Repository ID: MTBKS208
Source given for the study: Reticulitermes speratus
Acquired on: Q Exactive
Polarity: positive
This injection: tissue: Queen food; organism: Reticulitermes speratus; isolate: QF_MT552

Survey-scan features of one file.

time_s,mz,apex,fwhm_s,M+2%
1888,287.2049,8.2e4,121,-
1890,506.2598,4.3e4,73,-
1892,806.5696,8.2e4,19,-
1892,730.5384,5.8e4,11,-
1894,688.4919,8.7e4,10,-
1895,316.1755,4.6e4,151,-
1898,378.9778,2.4e5,8,-
1898,362.9908,2.0e5,8,-
1898,393.0656,1.4e5,8,-
1898,304.3032,1.0e5,28,-
1898,445.4084,8.6e4,17,-
1898,359.9467,6.2e4,17,-
1898,350.9821,6.0e4,11,-
1900,706.5384,8.8e4,11,-
1900,304.2819,5.3e4,84,-
1901,304.1868,1.2e5,15,-
1901,714.5071,9.7e4,19,-
1903,643.5176,2.3e5,13,-
1903,502.4465,4.2e4,17,-
1905,406.2437,5.8e4,122,-
1905,273.1850,4.3e4,21,-
1907,304.2629,1.7e5,13,-
1907,676.4914,1.2e5,9,-
1907,804.5513,8.4e4,13,-
1907,399.3620,4.7e4,7,-
1907,269.0629,4.3e4,110,-
1909,472.4364,9.3e4,10,-
1909,808.5856,9.0e4,13,-
1909,237.1119,4.7e4,13,-
1911,538.5559,1.1e5,13,-
1911,295.1526,4.4e4,21,-
1911,455.4096,4.3e4,13,-
1913,1210.8138,2.4e5,10,46
1913,744.5541,2.2e5,15,18
1915,304.2005,1.0e5,40,-
1916,770.5695,4.2e4,13,-
1918,540.4627,4.9e4,9,-
1920,568.5663,1.2e5,9,-
1920,702.5076,1.2e5,15,-
1920,304.2930,5.5e4,15,-
1921,706.5387,1.9e5,13,-
1923,220.0393,2.5e5,10,-
1923,256.0869,1.9e5,379,-
1923,392.9940,1.9e5,12,-
1923,242.0347,1.5e5,9,-
1923,373.9628,9.8e4,7,-
1923,281.0997,7.1e4,6,-
1923,320.1705,5.5e4,55,-
1925,904.5915,1.3e5,8,-
1928,688.4917,2.2e5,8,-
1928,528.4632,8.0e4,14,-
1928,231.1592,6.2e4,21,-
1929,511.3277,1.4e5,17,-
1929,299.0616,1.2e5,8,-
1929,468.3049,1.2e5,12,-
1929,564.3587,1.1e5,26,-
1929,341.1090,1.1e5,10,-
1929,563.1646,1.1e5,8,-
1929,224.1857,1.0e5,30,-
1929,276.2168,9.3e4,120,-
1929,452.2494,9.3e4,19,-
1929,420.2593,8.7e4,29,-
1929,834.2407,7.7e4,21,-
1929,251.1433,7.5e4,23,-
1929,492.2813,7.3e4,19,-
1929,388.3421,6.7e4,26,-
1929,477.2240,6.2e4,27,-
1929,428.4098,6.0e4,23,-
1929,416.3736,5.7e4,28,-
1929,269.2473,5.5e4,47,-
1929,283.2255,4.9e4,34,-
1929,346.2222,4.8e4,25,-
1929,357.2360,4.4e4,21,-
1929,269.1749,4.2e4,126,-
1931,536.3036,1.7e5,12,-
1931,274.1648,8.9e4,20,-
1931,221.0817,8.7e4,10,-
1931,282.0479,7.8e4,8,-
1931,404.2281,7.8e4,30,-
1931,401.2624,7.8e4,18,-
1931,336.2380,6.9e4,25,-
1931,301.2011,5.5e4,22,-
1931,302.2334,5.2e4,51,-
1931,396.2230,4.7e4,219,-
1933,410.2386,8.2e4,49,-
1933,476.2858,6.5e4,23,-
1933,432.2594,5.9e4,41,-
1933,222.1699,4.9e4,30,-
1935,360.2014,7.5e4,7,-
1937,304.3073,1.3e5,15,-
1937,304.1963,1.1e5,21,-
1937,278.1598,7.7e4,158,-
1937,285.1540,5.6e4,134,-
1939,770.5695,1.6e5,13,-
1939,376.2331,8.8e4,37,-
1941,762.5044,1.2e5,9,-
1941,304.3146,5.9e4,19,-
1943,754.5361,1.5e5,12,-
1943,770.5100,4.2e4,10,-
1945,394.4045,1.0e5,8,-
